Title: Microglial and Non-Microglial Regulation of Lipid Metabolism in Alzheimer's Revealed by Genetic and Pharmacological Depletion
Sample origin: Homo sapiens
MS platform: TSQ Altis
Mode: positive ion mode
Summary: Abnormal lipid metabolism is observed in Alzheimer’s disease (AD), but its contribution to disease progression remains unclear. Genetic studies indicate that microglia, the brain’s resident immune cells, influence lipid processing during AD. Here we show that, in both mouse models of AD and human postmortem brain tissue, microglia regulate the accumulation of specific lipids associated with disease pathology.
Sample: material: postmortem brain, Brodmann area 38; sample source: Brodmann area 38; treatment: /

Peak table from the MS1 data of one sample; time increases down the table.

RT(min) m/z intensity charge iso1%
0.09 577.7 2.1e5 - -
0.09 710.7 2.1e5 - -
0.09 587.6 1.9e5 - -
0.10 726.7 1.9e5 - -
0.10 483.8 1.5e5 - -
0.11 623.2 2.3e5 - -
0.12 611.5 2.6e5 - -
0.15 749.7 5.4e5 - -
0.15 782.0 3.4e5 - -
